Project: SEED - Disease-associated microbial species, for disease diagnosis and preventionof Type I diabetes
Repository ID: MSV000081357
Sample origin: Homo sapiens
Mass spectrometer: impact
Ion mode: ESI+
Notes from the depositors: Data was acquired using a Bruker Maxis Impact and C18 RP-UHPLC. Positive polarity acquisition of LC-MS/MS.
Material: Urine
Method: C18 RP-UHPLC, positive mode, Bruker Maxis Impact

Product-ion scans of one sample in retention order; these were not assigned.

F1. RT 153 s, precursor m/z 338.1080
179.004: 15
197.011: 18
215.023: 28
258.902: 11
258.962: 21
269.917: 29
276.906: 39
290.899: 42
294.920: 90
295.917: 14
296.908: 18
299.899: 14
308.909: 25
312.930: 75
314.933: 20
338.107: 100

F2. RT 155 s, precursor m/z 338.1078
179.003: 17
215.021: 26
258.964: 16
269.916: 15
276.907: 26
290.892: 16
294.887: 14
294.920: 90
295.190: 11
295.920: 19
296.915: 23
308.906: 33
310.897: 11
312.927: 63
313.927: 15
338.109: 100

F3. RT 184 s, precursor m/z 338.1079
266.951: 11
276.906: 34
281.888: 15
290.901: 16
294.918: 100
295.922: 19
296.914: 11
308.880: 12
312.925: 56
314.925: 11
338.106: 66

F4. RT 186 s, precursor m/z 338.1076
197.011: 13
215.024: 27
252.914: 15
258.965: 15
269.919: 13
270.921: 26
276.912: 38
290.898: 34
294.918: 100
295.917: 18
296.918: 18
308.902: 38
310.909: 17
312.929: 76
313.923: 14
314.923: 20
335.943: 16
338.108: 64

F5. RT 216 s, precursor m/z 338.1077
215.024: 13
258.961: 28
269.918: 26
276.908: 29
290.893: 15
294.919: 83
295.917: 12
299.899: 13
308.906: 33
312.932: 37
314.925: 12
317.928: 19
338.107: 100

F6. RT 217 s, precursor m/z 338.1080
105.033: 15
197.014: 18
212.938: 12
215.020: 18
258.962: 22
266.951: 13
269.916: 11
276.905: 19
290.896: 24
294.919: 67
295.910: 13
296.914: 20
308.906: 19
312.930: 69
314.925: 21
338.110: 100

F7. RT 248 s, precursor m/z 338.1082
179.005: 11
197.014: 15
215.019: 19
258.957: 15
270.930: 11
276.909: 32
278.907: 11
290.902: 12
294.919: 84
295.919: 21
308.906: 17
312.930: 54
313.925: 11
314.932: 16
329.887: 11
338.110: 100

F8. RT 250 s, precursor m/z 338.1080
105.034: 21
197.013: 15
258.896: 12
258.962: 27
269.923: 14
276.906: 31
290.896: 23
294.920: 80
295.923: 19
299.897: 16
308.906: 27
312.929: 66
314.917: 13
338.107: 100

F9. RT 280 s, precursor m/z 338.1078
197.011: 31
215.021: 15
258.966: 29
269.923: 16
276.908: 25
294.919: 58
296.914: 22
298.896: 13
308.904: 27
312.929: 31
314.925: 13
338.109: 100

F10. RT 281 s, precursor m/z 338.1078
178.998: 12
197.008: 20
258.963: 22
269.917: 20
276.911: 29
290.891: 16
294.919: 44
296.917: 21
308.906: 15
312.927: 45
320.882: 14
331.218: 13
338.105: 100

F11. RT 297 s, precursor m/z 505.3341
337.106: 7
386.895: 4
389.849: 3
407.052: 12
428.863: 5
446.884: 3
505.334: 100

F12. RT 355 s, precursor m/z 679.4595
337.105: 22
338.105: 3
365.136: 34
366.137: 5
367.149: 3
679.460: 100

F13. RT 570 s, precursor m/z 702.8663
158.963: 25
226.950: 100
228.953: 7
294.940: 9
362.930: 16
365.141: 6
430.913: 6
460.813: 5
699.976: 6
700.496: 6

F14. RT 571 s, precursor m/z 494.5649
90.976: 14
158.964: 22
184.885: 4
226.951: 14
240.920: 4
360.859: 4
382.832: 4
400.841: 4
401.845: 4
494.567: 100

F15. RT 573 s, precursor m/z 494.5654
90.977: 8
158.964: 20
222.910: 4
226.951: 18
494.568: 100

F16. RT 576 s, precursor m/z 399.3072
129.989: 11
397.290: 5
399.310: 100

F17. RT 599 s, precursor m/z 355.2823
80.950: 11
90.976: 8
217.079: 5
355.283: 100

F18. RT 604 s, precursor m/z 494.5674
90.977: 31
158.964: 43
187.036: 15
226.952: 23
453.329: 4
494.567: 100

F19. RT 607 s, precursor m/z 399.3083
129.987: 11
197.977: 4
399.308: 100

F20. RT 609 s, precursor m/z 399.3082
90.979: 4
129.987: 19
397.289: 4
399.309: 100

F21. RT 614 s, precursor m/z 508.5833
129.987: 6
158.964: 5
216.922: 6
240.917: 6
508.583: 100

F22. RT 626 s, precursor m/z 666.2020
90.977: 16
120.986: 5
129.987: 11
158.966: 27
216.924: 15
218.925: 6
226.951: 67
255.932: 6
256.938: 5
265.964: 13
282.280: 5
309.279: 32
310.288: 12
311.295: 43
312.304: 16
337.109: 7
362.925: 6
391.901: 5
663.253: 9
663.466: 10
663.628: 6
664.472: 9
664.628: 30
666.207: 100

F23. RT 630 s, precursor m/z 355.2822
80.948: 11
82.946: 6
90.978: 12
158.964: 10
216.921: 5
355.282: 100

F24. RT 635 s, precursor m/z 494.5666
90.976: 22
158.964: 26
226.951: 16
242.277: 2
494.567: 100

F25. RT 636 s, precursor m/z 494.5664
90.977: 21
129.989: 3
158.964: 41
226.952: 23
494.568: 100

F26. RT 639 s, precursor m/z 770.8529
90.977: 5
129.988: 3
158.963: 19
216.920: 3
226.951: 100
227.955: 3
265.964: 4
294.937: 9
362.926: 27
430.915: 13
748.297: 3
748.484: 3
753.038: 2
753.519: 4
753.763: 7
754.017: 6
754.517: 3
756.715: 3
756.907: 5
757.107: 6
757.299: 3
757.515: 3
767.527: 5
767.778: 4
768.028: 6
768.283: 6
768.527: 11

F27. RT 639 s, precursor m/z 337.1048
335.184: 15
337.106: 100

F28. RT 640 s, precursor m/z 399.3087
90.976: 3
129.986: 16
399.308: 100

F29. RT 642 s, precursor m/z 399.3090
86.000: 3
90.975: 4
129.987: 24
226.953: 3
399.309: 100

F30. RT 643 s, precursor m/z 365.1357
90.977: 100
105.034: 4
129.988: 7
158.964: 64
226.950: 18
243.099: 6
365.136: 67

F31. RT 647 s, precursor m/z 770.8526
90.978: 5
158.965: 20
216.922: 2
226.951: 100
227.951: 2
265.960: 5
294.938: 9
362.927: 20
430.916: 12
753.768: 4
754.021: 3
754.257: 3
756.705: 4
756.909: 5
757.110: 6
757.309: 4
767.523: 5
767.783: 9
768.032: 9
768.278: 8
768.532: 5
768.914: 3

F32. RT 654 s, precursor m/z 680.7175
90.976: 10
135.001: 6
158.963: 10
216.924: 12
226.951: 27
243.944: 5
265.962: 5
337.104: 58
365.135: 100
366.140: 19
367.145: 8
666.235: 4
666.467: 5
678.606: 9
680.718: 79

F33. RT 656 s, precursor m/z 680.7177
80.948: 4
90.978: 11
135.002: 7
158.964: 8
216.925: 7
226.951: 21
265.969: 4
270.975: 9
337.103: 45
338.112: 15
365.137: 100
366.135: 22
665.955: 5
677.621: 4
680.720: 63

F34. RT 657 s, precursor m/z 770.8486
90.978: 4
158.964: 22
216.922: 3
226.951: 100
227.956: 3
265.963: 6
294.942: 4
362.927: 23
430.916: 14
498.910: 3
739.491: 3
748.082: 3
748.318: 2
754.516: 2
754.714: 2
756.890: 3
757.107: 4
757.282: 3
767.516: 3
767.774: 7
768.037: 7
768.292: 3
768.530: 5
768.916: 2

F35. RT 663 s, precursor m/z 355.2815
80.949: 10
90.976: 13
158.964: 6
218.916: 4
355.282: 100

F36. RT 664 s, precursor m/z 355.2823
80.949: 11
82.945: 6
90.978: 9
158.959: 6
353.265: 4
355.283: 100

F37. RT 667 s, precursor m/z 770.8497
90.976: 5
129.988: 2
158.964: 24
226.951: 100
227.956: 4
265.961: 4
294.938: 8
296.999: 2
362.927: 22
363.925: 2
430.913: 14
730.694: 3
748.313: 3
753.510: 3
753.762: 2
754.024: 3
767.530: 6
767.779: 8
768.035: 8
768.280: 4
768.529: 3

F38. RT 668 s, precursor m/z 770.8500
90.977: 3
158.963: 19
216.925: 2
226.951: 100
227.958: 3
265.963: 5
294.938: 6
362.926: 18
363.925: 2
430.912: 13
753.772: 4
754.020: 3
754.107: 2
756.902: 2
767.781: 4
768.034: 6
768.277: 4
768.524: 4

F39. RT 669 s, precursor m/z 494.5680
90.976: 24
129.986: 4
158.963: 34
226.951: 22
494.566: 100

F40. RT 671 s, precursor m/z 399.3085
90.977: 7
129.987: 25
397.326: 5
399.308: 100
